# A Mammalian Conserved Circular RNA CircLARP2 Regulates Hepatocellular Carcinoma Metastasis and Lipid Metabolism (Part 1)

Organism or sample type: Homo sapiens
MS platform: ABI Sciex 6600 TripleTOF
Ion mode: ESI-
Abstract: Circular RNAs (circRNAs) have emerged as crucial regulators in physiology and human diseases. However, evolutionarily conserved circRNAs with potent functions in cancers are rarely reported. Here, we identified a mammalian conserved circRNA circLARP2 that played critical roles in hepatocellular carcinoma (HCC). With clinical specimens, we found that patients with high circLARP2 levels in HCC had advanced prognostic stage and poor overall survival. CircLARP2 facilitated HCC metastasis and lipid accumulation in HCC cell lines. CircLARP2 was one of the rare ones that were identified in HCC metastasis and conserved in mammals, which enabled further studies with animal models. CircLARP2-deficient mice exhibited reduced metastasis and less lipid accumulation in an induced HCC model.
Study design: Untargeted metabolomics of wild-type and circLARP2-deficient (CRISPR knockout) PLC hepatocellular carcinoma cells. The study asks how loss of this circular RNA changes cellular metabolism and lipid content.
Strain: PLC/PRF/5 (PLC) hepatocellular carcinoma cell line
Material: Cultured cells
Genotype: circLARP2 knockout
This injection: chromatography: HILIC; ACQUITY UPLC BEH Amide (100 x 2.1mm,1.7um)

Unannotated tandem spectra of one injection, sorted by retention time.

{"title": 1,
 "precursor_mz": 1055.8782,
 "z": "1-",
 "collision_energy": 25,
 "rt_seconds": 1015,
 "peak_list": [[168.0426, 325], [208.1902, 140], [252.0452, 144], [255.2343, 250], [283.2658, 237], [464.2642, 155], [657.0593, 139], [711.5849, 197], [739.6157, 380], [995.8516, 999]]}

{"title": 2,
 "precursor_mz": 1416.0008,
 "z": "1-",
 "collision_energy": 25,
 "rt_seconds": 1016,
 "peak_list": [[78.9581, 409], [152.9954, 724], [253.2184, 319], [255.2337, 482], [267.2342, 349], [269.2497, 185], [281.2496, 999], [391.2279, 173], [417.2425, 233], [1415.9952, 212]]}

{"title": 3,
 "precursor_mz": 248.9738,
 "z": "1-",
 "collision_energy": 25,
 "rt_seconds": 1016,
 "peak_list": [[112.9850, 784], [180.9729, 17], [248.9740, 999]]}

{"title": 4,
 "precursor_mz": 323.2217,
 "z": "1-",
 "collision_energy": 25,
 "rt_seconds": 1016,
 "peak_list": [[91.9272, 93], [102.9564, 323], [150.9246, 98], [255.2339, 999], [280.8473, 103], [301.9012, 175], [323.2217, 469]]}

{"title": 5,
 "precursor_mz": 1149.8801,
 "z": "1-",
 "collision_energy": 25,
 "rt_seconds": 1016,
 "peak_list": [[91.0646, 113], [109.0509, 111], [112.9851, 999], [148.9885, 113], [173.2153, 114], [173.8043, 111], [301.9424, 120], [305.7401, 119], [544.9866, 149]]}

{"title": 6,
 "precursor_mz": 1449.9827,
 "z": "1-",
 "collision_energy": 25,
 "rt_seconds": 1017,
 "peak_list": [[78.9580, 108], [152.9954, 255], [253.2175, 359], [255.2339, 102], [279.2339, 130], [281.2496, 999], [417.2433, 160], [829.4479, 178], [857.4719, 126], [1449.9750, 363]]}

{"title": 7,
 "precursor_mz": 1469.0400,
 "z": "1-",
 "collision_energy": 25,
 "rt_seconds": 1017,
 "peak_list": [[78.9581, 446], [152.9955, 633], [279.2330, 579], [280.2377, 137], [281.2495, 999], [282.2535, 283], [295.2650, 273], [415.2271, 216], [417.2429, 232], [1469.0260, 180]]}

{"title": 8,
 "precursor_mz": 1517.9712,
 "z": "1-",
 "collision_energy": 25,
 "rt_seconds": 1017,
 "peak_list": [[78.9584, 134], [152.9958, 337], [253.2177, 301], [281.2494, 999], [299.1919, 130], [363.3517, 129], [604.1147, 138], [829.4440, 192], [1215.2656, 144], [1449.9839, 462]]}

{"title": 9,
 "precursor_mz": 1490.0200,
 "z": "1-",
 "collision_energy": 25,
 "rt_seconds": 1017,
 "peak_list": [[152.9955, 237], [276.7472, 128], [279.2336, 436], [281.2494, 999], [295.2653, 364], [349.9712, 129], [419.4153, 150], [591.4566, 130], [859.1479, 179], [1490.0057, 424]]}

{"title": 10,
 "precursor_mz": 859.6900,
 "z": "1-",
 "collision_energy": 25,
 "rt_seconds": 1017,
 "peak_list": [[77.0758, 115], [168.0423, 325], [646.3874, 143], [799.6708, 999]]}

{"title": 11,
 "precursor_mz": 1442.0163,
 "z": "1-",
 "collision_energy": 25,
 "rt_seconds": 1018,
 "peak_list": [[78.9582, 282], [152.9955, 485], [253.2179, 114], [267.2339, 369], [281.2496, 999], [403.2262, 121], [417.2429, 278], [685.4854, 150], [699.4990, 152], [1442.0157, 121]]}

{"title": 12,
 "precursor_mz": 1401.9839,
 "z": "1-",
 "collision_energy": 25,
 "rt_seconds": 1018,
 "peak_list": [[78.9582, 429], [152.9955, 693], [253.2181, 655], [255.2338, 580], [281.2498, 999], [389.2112, 221], [391.2276, 248], [671.4696, 234], [673.4810, 210], [1401.9814, 219]]}

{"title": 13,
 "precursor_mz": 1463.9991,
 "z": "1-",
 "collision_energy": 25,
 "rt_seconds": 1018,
 "peak_list": [[152.9957, 213], [253.2178, 108], [267.2340, 311], [279.2334, 104], [281.2496, 999], [295.2645, 87], [417.2430, 141], [843.4557, 132], [857.4742, 185], [1463.9987, 431]]}

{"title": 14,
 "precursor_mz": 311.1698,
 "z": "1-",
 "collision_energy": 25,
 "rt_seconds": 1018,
 "peak_list": [[146.9609, 96], [174.9559, 999], [241.0521, 20], [242.9441, 27], [301.9009, 32], [311.1695, 538]]}

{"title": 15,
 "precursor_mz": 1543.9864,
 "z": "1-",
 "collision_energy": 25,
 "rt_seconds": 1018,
 "peak_list": [[96.6271, 206], [141.0068, 189], [217.8033, 250], [279.2341, 319], [281.2497, 999], [288.0789, 194], [417.2492, 252], [456.3799, 210]]}

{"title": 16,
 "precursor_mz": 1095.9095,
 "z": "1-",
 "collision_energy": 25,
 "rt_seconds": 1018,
 "peak_list": [[131.9708, 668], [239.1765, 563], [296.1718, 669], [330.6662, 600], [548.3929, 609], [548.4960, 704], [1035.9047, 999]]}

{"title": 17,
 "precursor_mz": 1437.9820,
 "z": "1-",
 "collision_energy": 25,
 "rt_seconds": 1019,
 "peak_list": [[152.9954, 507], [253.2191, 381], [255.2343, 304], [267.2343, 276], [281.2497, 999], [373.1794, 159], [417.2433, 177], [617.4452, 191], [1153.8246, 193], [1437.9805, 496]]}

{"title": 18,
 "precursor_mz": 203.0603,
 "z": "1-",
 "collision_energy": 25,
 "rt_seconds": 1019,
 "peak_list": [[99.9257, 31], [114.9381, 166], [115.9205, 44], [118.9657, 86], [156.9997, 50], [158.9973, 35], [159.8936, 29], [160.8925, 93], [161.0130, 999], [203.0603, 226]]}

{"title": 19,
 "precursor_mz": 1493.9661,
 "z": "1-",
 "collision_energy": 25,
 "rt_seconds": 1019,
 "peak_list": [[152.9958, 330], [216.2415, 198], [255.2339, 694], [281.2496, 999], [391.2286, 179], [417.2492, 154], [831.4617, 387], [1315.9718, 130], [1389.0541, 120], [1425.9685, 413]]}

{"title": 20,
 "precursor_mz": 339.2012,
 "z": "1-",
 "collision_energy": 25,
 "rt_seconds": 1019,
 "peak_list": [[87.1516, 25], [107.8283, 22], [136.1828, 26], [141.1295, 25], [171.5061, 25], [198.0600, 24], [214.4567, 43], [339.2014, 999]]}

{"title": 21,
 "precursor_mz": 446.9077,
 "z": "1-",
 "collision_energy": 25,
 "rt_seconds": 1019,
 "peak_list": [[81.9580, 102], [174.9559, 999], [227.9757, 106], [242.9434, 339], [301.9489, 106], [354.9843, 106]]}

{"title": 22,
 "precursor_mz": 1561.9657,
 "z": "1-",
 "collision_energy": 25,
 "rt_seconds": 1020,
 "peak_list": [[94.5500, 293], [99.4070, 277], [152.9952, 281], [217.8089, 406], [255.2347, 591], [281.2496, 999], [334.8864, 330], [419.1357, 382], [831.4589, 470], [1425.9750, 390]]}

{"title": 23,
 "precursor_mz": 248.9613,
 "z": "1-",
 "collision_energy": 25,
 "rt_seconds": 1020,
 "peak_list": [[112.9849, 999], [180.9733, 27]]}

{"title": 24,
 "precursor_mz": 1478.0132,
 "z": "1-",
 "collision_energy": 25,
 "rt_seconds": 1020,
 "peak_list": [[78.9582, 56], [152.9955, 180], [253.2172, 28], [279.2332, 33], [281.2497, 999], [282.2521, 28], [309.2816, 21], [417.2422, 158], [857.4731, 200], [1478.0165, 266]]}

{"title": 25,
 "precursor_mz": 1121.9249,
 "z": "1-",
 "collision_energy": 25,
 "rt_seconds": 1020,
 "peak_list": [[78.9581, 225], [168.0429, 470], [281.2197, 124], [281.2487, 718], [283.2673, 190], [425.3618, 120], [490.5829, 122], [777.6307, 175], [779.6497, 825], [1061.9056, 999]]}

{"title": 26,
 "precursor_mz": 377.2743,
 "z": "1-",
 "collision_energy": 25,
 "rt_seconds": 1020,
 "peak_list": [[86.9063, 592], [103.8519, 583], [104.9537, 624], [177.1090, 607], [214.8530, 803], [214.8728, 999], [315.9024, 724]]}

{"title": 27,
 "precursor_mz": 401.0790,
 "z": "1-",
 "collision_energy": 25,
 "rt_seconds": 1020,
 "peak_list": [[112.9851, 602], [188.0450, 173], [263.0303, 162], [284.7436, 214], [313.1003, 302], [327.0419, 183], [331.1119, 999], [357.0907, 839]]}

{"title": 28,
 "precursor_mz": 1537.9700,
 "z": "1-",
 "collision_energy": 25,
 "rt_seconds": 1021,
 "peak_list": [[79.4632, 240], [92.9009, 218], [195.2497, 282], [281.2495, 999], [333.8837, 214], [502.3421, 246], [703.1298, 260], [745.0042, 249], [1044.4647, 234]]}

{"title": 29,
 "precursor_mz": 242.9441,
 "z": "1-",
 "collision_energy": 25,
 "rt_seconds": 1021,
 "peak_list": [[146.9609, 260], [174.9560, 999]]}

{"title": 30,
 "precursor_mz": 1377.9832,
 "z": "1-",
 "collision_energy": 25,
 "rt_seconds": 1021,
 "peak_list": [[78.9582, 249], [152.9955, 320], [255.2336, 999], [281.2507, 236], [391.2282, 305], [409.2399, 132], [417.2459, 102], [647.4766, 119], [673.4854, 162], [1377.9725, 117]]}

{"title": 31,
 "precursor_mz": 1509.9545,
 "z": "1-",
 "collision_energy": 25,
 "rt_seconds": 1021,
 "peak_list": [[90.3082, 281], [212.3096, 295], [255.2349, 608], [281.2509, 849], [301.9003, 999], [338.3061, 319], [573.7120, 334], [622.3303, 406], [764.1693, 315], [1451.9799, 430]]}

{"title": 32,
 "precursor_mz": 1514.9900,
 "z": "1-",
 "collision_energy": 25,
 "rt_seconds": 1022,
 "peak_list": [[119.9274, 759], [134.1953, 755], [251.3288, 869], [396.3628, 996], [451.6525, 866], [532.5276, 818], [947.1495, 978], [1326.2927, 846], [1417.9436, 999], [1431.1688, 811]]}

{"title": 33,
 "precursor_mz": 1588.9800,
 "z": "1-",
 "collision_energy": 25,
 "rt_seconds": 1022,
 "peak_list": [[245.6797, 493], [281.2496, 999], [338.1864, 471], [362.4723, 513], [712.7282, 509], [1126.3942, 568], [1228.0460, 597], [1452.9943, 727], [1468.7982, 504], [1556.5464, 537]]}

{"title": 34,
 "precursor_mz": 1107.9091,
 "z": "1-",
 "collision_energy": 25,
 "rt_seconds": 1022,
 "peak_list": [[80.0390, 372], [101.9259, 395], [217.7955, 559], [252.2989, 393], [374.0461, 387], [383.3431, 412], [402.3927, 369], [447.6766, 450], [841.6183, 389], [1047.8911, 999]]}

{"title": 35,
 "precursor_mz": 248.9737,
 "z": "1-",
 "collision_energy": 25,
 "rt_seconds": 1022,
 "peak_list": [[112.9849, 514], [248.9740, 999]]}

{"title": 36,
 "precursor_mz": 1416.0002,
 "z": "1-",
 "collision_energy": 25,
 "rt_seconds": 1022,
 "peak_list": [[78.9581, 484], [152.9954, 749], [253.2188, 338], [255.2331, 375], [267.2349, 331], [269.2500, 195], [281.2495, 999], [417.2429, 209], [671.4771, 130], [1415.9833, 176]]}

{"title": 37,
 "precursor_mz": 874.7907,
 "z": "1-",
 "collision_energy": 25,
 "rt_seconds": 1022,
 "peak_list": [[124.6872, 543], [217.4099, 646], [281.2511, 649], [283.2660, 999], [603.6409, 753]]}

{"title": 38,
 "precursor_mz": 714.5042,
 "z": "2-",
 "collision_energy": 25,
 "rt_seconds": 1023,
 "peak_list": [[152.9953, 65], [253.2185, 159], [255.2345, 184], [281.2498, 999], [281.2831, 88], [282.2542, 111], [301.9035, 116], [391.2302, 71], [417.2445, 117], [714.5057, 62]]}

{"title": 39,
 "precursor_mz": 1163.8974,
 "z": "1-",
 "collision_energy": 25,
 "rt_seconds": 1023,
 "peak_list": [[112.9850, 999], [114.1039, 53], [221.2457, 51], [400.0116, 59], [405.2741, 52], [486.8920, 58]]}

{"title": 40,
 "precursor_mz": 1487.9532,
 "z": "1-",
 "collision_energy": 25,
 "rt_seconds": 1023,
 "peak_list": [[77.1467, 759], [140.7192, 757], [152.8592, 693], [362.9630, 999], [730.4836, 814]]}

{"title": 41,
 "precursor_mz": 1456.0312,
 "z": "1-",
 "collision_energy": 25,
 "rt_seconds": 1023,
 "peak_list": [[78.9582, 180], [152.9955, 313], [281.2497, 999], [282.2523, 23], [417.2429, 293], [435.2533, 113], [699.5003, 238], [755.5259, 24], [835.4936, 25], [1456.0326, 72]]}

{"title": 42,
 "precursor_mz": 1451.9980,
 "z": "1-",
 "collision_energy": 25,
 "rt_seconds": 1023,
 "peak_list": [[78.9581, 92], [152.9955, 271], [253.2183, 100], [255.2339, 358], [281.2496, 999], [391.2273, 87], [417.2426, 162], [831.4593, 139], [857.4739, 138], [1451.9966, 383]]}

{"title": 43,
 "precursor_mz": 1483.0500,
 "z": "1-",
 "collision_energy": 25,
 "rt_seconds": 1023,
 "peak_list": [[78.9583, 359], [152.9954, 635], [279.2346, 367], [280.2372, 98], [281.2491, 999], [282.2531, 310], [309.2817, 255], [310.2847, 129], [417.2432, 182], [1483.0431, 142]]}

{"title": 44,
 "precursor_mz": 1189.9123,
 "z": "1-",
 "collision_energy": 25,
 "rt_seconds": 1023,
 "peak_list": [[92.0509, 58], [112.9850, 999], [301.9523, 145], [313.3511, 58], [324.0538, 56], [362.2422, 66], [453.0520, 63], [1138.9767, 66]]}

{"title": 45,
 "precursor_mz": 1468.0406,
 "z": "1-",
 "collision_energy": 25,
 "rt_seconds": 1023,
 "peak_list": [[78.9581, 379], [152.9955, 531], [255.2343, 190], [279.2346, 251], [281.2494, 999], [295.2656, 156], [391.2290, 121], [417.2435, 155], [684.7120, 112], [1468.0403, 188]]}

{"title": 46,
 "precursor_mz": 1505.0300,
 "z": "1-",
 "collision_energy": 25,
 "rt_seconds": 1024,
 "peak_list": [[79.3129, 258], [105.7526, 262], [131.1507, 248], [146.2231, 250], [279.2365, 371], [281.2500, 999], [302.2121, 271], [305.3458, 306], [478.7175, 271], [694.2672, 270]]}

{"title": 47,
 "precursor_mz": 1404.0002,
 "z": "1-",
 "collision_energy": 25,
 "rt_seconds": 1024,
 "peak_list": [[78.9582, 279], [96.9688, 39], [152.9955, 438], [255.2338, 999], [281.2496, 556], [391.2271, 401], [409.2374, 167], [417.2428, 111], [673.4846, 391], [1403.9996, 135]]}

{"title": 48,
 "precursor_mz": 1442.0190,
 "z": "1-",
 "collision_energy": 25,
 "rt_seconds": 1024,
 "peak_list": [[78.9582, 323], [152.9956, 448], [255.2342, 150], [267.2339, 271], [279.2336, 105], [281.2496, 999], [417.2432, 261], [685.4883, 123], [699.5027, 140], [1442.0100, 132]]}

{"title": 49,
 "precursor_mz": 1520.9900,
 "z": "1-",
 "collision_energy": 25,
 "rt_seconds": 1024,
 "peak_list": [[121.4607, 177], [129.1281, 188], [152.9962, 314], [255.2348, 445], [257.9136, 177], [281.2507, 999], [282.2539, 263], [865.1724, 212], [981.7115, 189], [1452.9915, 623]]}

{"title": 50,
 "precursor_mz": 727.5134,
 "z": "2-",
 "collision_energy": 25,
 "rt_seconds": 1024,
 "peak_list": [[77.5130, 25], [133.1483, 27], [138.9275, 25], [152.9959, 86], [281.2495, 999], [282.2521, 269], [322.5031, 32], [417.2433, 147], [418.2453, 47], [703.6914, 26]]}

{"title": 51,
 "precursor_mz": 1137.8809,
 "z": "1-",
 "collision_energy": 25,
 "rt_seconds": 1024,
 "peak_list": [[112.9850, 999], [215.0920, 114], [303.2349, 68], [531.2103, 66], [582.4440, 87], [714.0681, 64], [960.9092, 78]]}

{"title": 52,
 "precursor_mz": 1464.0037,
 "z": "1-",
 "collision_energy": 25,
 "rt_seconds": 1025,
 "peak_list": [[85.0627, 220], [95.9902, 206], [152.9956, 282], [281.2487, 999], [301.8980, 417], [374.0095, 200], [417.2400, 270], [1464.0043, 367]]}

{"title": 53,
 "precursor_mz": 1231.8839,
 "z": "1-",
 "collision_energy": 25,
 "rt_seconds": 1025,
 "peak_list": [[76.6182, 90], [93.5575, 76], [112.9848, 999], [113.9521, 68], [1221.3342, 100]]}

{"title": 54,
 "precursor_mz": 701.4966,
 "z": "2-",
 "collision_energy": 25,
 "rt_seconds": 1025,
 "peak_list": [[152.9956, 125], [192.7082, 79], [255.2336, 714], [256.2370, 104], [281.2498, 999], [282.2534, 155], [391.2271, 129], [417.2433, 96], [552.7522, 84], [768.2439, 103]]}

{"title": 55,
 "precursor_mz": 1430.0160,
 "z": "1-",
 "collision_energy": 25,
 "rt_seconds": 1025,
 "peak_list": [[78.9582, 307], [152.9955, 465], [253.2181, 123], [255.2338, 423], [281.2496, 999], [391.2269, 167], [417.2427, 255], [673.4835, 167], [699.5005, 165], [1430.0125, 136]]}

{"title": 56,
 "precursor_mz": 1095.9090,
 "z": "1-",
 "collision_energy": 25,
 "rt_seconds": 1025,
 "peak_list": [[78.9582, 141], [168.0429, 361], [255.2339, 195], [281.2495, 357], [283.2652, 323], [751.6153, 323], [753.6318, 368], [779.6470, 199], [1035.8876, 999], [1036.8801, 51]]}

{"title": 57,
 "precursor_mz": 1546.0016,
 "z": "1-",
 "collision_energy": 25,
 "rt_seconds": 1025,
 "peak_list": [[78.9584, 77], [103.3319, 68], [152.9958, 225], [249.2717, 68], [281.2499, 999], [301.9002, 108], [338.9797, 69], [417.2438, 166], [857.4766, 226], [1478.0038, 345]]}

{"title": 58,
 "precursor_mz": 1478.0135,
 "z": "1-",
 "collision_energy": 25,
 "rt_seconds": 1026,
 "peak_list": [[78.9583, 56], [152.9955, 195], [254.9461, 27], [279.2340, 53], [281.2497, 999], [282.2521, 36], [283.2640, 28], [417.2439, 171], [857.4747, 200], [1478.0117, 270]]}

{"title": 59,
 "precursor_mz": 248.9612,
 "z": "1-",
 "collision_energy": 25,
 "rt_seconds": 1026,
 "peak_list": [[112.9850, 999]]}

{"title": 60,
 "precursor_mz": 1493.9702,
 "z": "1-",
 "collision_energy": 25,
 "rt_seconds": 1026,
 "peak_list": [[152.9954, 240], [237.8801, 114], [255.2336, 491], [281.2497, 999], [303.1520, 132], [417.2448, 134], [1425.9639, 236]]}

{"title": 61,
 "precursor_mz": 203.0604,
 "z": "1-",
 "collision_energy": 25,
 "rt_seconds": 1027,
 "peak_list": [[99.9254, 33], [114.9381, 175], [115.9201, 43], [118.9657, 109], [156.9989, 68], [158.8925, 31], [158.9975, 63], [160.8924, 97], [161.0130, 999], [203.0601, 297]]}

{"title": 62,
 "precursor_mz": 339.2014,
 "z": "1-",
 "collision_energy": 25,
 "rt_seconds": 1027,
 "peak_list": [[84.0702, 24], [158.9277, 25], [203.9366, 35], [215.7839, 34], [301.9418, 29], [312.6628, 25], [335.2138, 28], [339.2009, 999]]}

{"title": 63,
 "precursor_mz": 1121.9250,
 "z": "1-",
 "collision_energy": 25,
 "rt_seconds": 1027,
 "peak_list": [[78.9583, 157], [168.0428, 410], [217.2412, 57], [281.2498, 574], [283.2638, 214], [309.2805, 49], [699.7728, 41], [777.6266, 230], [779.6456, 546], [1061.9037, 999]]}

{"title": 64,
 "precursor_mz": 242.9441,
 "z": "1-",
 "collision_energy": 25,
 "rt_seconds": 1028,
 "peak_list": [[146.9609, 256], [174.9560, 999]]}

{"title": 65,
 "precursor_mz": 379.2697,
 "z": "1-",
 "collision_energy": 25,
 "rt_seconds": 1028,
 "peak_list": [[174.9560, 999], [216.1756, 32], [242.9440, 151], [311.1687, 158]]}

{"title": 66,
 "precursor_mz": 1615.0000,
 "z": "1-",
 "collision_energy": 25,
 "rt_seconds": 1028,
 "peak_list": [[281.2503, 999], [301.9555, 660], [550.4102, 548], [1201.2002, 668], [1223.3187, 581], [1264.7448, 558]]}

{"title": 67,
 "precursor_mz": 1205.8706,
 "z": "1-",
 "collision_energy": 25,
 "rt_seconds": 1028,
 "peak_list": [[84.6281, 176], [93.5500, 155], [112.9847, 999], [115.4695, 187], [119.3501, 157], [132.8420, 186], [142.2118, 172], [324.2552, 173], [336.5845, 183], [380.5535, 173]]}

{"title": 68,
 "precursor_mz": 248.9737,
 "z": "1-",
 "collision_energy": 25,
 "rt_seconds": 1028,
 "peak_list": [[112.9850, 911], [180.9728, 21], [248.9741, 999]]}

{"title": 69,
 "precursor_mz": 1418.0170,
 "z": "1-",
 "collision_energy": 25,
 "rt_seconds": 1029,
 "peak_list": [[78.9583, 433], [152.9955, 691], [255.2336, 999], [269.2496, 501], [281.2496, 720], [391.2259, 409], [405.2433, 188], [673.4770, 272], [687.5003, 320], [1418.0135, 179]]}

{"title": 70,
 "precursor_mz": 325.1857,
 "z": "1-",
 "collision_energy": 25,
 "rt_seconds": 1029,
 "peak_list": [[146.9608, 22], [189.0081, 104], [214.4170, 34], [314.4475, 16], [325.1853, 999]]}

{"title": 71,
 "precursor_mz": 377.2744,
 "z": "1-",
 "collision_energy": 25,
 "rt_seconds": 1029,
 "peak_list": [[104.9533, 999], [112.9851, 240], [162.8304, 228], [217.8076, 368], [262.8620, 232], [274.3076, 236]]}

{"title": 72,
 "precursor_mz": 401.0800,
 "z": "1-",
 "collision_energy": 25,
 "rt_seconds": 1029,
 "peak_list": [[112.9849, 999], [248.9608, 116], [313.1010, 281], [331.1095, 584], [357.0904, 453]]}

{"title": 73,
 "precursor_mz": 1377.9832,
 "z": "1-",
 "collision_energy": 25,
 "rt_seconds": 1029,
 "peak_list": [[78.9581, 442], [152.9950, 458], [207.8054, 312], [255.2335, 999], [283.2648, 377], [348.7704, 302], [391.2271, 336], [409.9418, 293], [539.8925, 313], [822.9333, 291]]}

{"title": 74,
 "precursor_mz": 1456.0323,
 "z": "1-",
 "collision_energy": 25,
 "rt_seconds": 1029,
 "peak_list": [[78.9582, 207], [152.9956, 332], [253.2180, 33], [279.2337, 55], [281.2497, 999], [283.2650, 49], [417.2429, 280], [435.2541, 96], [699.5005, 220], [1456.0254, 79]]}

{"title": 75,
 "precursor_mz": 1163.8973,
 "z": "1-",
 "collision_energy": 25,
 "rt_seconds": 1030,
 "peak_list": [[112.9850, 999], [176.0335, 36], [210.1952, 39], [301.9485, 92], [656.4977, 45], [1035.8881, 50], [1111.5719, 43]]}

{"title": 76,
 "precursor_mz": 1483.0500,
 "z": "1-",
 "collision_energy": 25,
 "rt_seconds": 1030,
 "peak_list": [[78.9581, 508], [152.9952, 649], [279.2344, 409], [281.2503, 999], [282.2530, 352], [307.2665, 137], [309.2796, 170], [415.2243, 159], [417.2445, 259], [1483.0408, 164]]}

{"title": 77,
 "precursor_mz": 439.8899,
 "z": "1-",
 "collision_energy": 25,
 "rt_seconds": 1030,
 "peak_list": [[75.0763, 143], [112.9853, 180], [136.8900, 159], [235.9267, 999], [249.0567, 181], [249.0990, 163], [419.3748, 183]]}

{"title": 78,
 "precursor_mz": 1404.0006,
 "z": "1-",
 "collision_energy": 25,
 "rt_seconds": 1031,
 "peak_list": [[78.9582, 281], [152.9954, 490], [253.2178, 55], [255.2338, 999], [281.2496, 519], [391.2272, 368], [409.2374, 165], [417.2405, 89], [673.4841, 358], [1404.0072, 115]]}

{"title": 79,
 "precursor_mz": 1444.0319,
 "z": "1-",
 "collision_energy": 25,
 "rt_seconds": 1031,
 "peak_list": [[78.9582, 339], [152.9955, 526], [255.2344, 241], [269.2497, 259], [281.2497, 999], [295.2657, 163], [417.2437, 287], [687.5059, 151], [699.4968, 156], [1444.0298, 172]]}

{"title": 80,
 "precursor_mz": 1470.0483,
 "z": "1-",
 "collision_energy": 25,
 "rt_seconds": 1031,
 "peak_list": [[78.9582, 281], [96.9686, 56], [152.9954, 418], [281.2496, 999], [295.2659, 238], [417.2426, 291], [435.2517, 71], [699.5025, 140], [713.5159, 137], [1470.0352, 77]]}

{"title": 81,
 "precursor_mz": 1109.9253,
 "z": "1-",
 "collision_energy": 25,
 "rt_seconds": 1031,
 "peak_list": [[78.9581, 118], [168.0433, 359], [180.1826, 89], [255.2317, 132], [269.2492, 187], [283.2643, 379], [573.0157, 94], [765.6323, 405], [779.6475, 148], [1049.9070, 999]]}

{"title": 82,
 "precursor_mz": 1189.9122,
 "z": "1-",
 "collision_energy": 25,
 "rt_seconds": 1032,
 "peak_list": [[112.9845, 999], [204.1300, 200], [217.7992, 326], [424.7622, 218], [425.2500, 200], [757.5884, 243]]}

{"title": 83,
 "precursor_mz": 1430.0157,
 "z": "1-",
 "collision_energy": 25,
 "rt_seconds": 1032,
 "peak_list": [[78.9582, 285], [152.9956, 450], [253.2182, 127], [255.2337, 345], [281.2498, 999], [391.2276, 146], [417.2432, 263], [673.4861, 165], [699.4977, 148], [1430.0250, 107]]}

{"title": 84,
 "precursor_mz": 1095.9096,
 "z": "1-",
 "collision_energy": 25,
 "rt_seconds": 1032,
 "peak_list": [[78.9583, 136], [168.0431, 371], [255.2345, 130], [281.2503, 309], [283.2645, 234], [751.6108, 357], [753.6316, 328], [779.6465, 142], [781.6691, 79], [1035.8884, 999]]}

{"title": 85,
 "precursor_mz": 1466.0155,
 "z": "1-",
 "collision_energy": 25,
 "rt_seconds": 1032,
 "peak_list": [[113.9961, 121], [152.9958, 319], [255.2345, 190], [281.2490, 999], [336.9707, 129], [417.2472, 160], [1149.3597, 152]]}

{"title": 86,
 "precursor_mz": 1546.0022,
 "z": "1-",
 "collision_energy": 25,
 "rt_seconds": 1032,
 "peak_list": [[112.2992, 182], [152.9949, 258], [168.8581, 170], [281.2493, 999], [301.9029, 378], [429.9476, 170], [570.3505, 186], [798.7354, 181], [857.4820, 235], [1477.9911, 326]]}

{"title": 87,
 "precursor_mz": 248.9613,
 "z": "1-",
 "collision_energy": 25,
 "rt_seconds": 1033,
 "peak_list": [[112.9849, 999]]}

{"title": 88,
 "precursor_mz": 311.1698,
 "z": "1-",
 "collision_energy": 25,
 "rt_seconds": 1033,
 "peak_list": [[146.9607, 89], [174.9559, 999], [242.9436, 26], [311.1694, 522]]}

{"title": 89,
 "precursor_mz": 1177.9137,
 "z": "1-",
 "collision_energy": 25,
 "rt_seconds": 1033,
 "peak_list": [[112.9849, 999], [511.7715, 101], [543.0333, 86], [600.1056, 95], [1149.3113, 119]]}

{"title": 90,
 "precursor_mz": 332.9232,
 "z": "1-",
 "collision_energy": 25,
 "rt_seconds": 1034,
 "peak_list": [[112.9850, 999], [114.8925, 54], [174.9555, 67], [236.8790, 61], [255.0224, 60], [265.1487, 283], [265.2428, 56], [281.7383, 63]]}

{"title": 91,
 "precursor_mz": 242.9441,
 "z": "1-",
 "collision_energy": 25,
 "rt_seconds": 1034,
 "peak_list": [[146.9608, 254], [174.9559, 999]]}

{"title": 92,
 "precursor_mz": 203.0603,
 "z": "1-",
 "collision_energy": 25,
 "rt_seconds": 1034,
 "peak_list": [[114.9380, 150], [118.9654, 89], [156.9991, 87], [158.9973, 51], [160.8924, 83], [161.0130, 999], [161.8932, 21], [203.0606, 287]]}

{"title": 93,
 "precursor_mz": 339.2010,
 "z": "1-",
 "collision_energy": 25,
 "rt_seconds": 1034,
 "peak_list": [[158.9278, 26], [205.1959, 25], [339.2010, 999]]}

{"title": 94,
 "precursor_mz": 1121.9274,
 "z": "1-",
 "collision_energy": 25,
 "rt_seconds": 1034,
 "peak_list": [[168.0428, 433], [272.9466, 279], [281.2502, 999], [283.2657, 534], [351.9355, 273], [457.3623, 307], [777.6315, 415], [779.6495, 592], [808.2870, 278], [1061.9038, 961]]}

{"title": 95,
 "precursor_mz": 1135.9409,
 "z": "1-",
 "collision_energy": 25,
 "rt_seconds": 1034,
 "peak_list": [[168.0431, 290], [177.9293, 267], [215.7843, 279], [281.2486, 274], [295.2646, 381], [388.0994, 284], [419.3835, 278], [634.6090, 332], [779.6462, 474], [1075.9152, 999]]}

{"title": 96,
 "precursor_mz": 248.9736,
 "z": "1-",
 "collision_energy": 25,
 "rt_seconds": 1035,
 "peak_list": [[112.9849, 999], [248.9740, 883]]}

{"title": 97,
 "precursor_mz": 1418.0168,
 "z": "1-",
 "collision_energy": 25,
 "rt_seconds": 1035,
 "peak_list": [[78.9583, 555], [152.9955, 960], [255.2342, 999], [269.2510, 524], [281.2498, 945], [391.2289, 398], [409.2384, 212], [673.4871, 284], [687.4987, 337], [1418.0138, 356]]}

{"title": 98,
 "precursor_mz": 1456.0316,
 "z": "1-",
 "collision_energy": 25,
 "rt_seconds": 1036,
 "peak_list": [[78.9582, 186], [152.9956, 314], [279.2336, 53], [281.2497, 999], [282.2547, 47], [283.2654, 56], [417.2423, 268], [435.2546, 105], [699.5043, 191], [1456.0326, 52]]}

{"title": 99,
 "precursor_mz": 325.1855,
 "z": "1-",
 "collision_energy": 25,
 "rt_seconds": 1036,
 "peak_list": [[87.8787, 17], [325.1852, 999]]}

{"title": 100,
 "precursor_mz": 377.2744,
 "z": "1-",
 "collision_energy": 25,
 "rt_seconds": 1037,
 "peak_list": [[88.2413, 672], [108.1340, 713], [284.5878, 771], [301.9494, 999], [322.6381, 598]]}
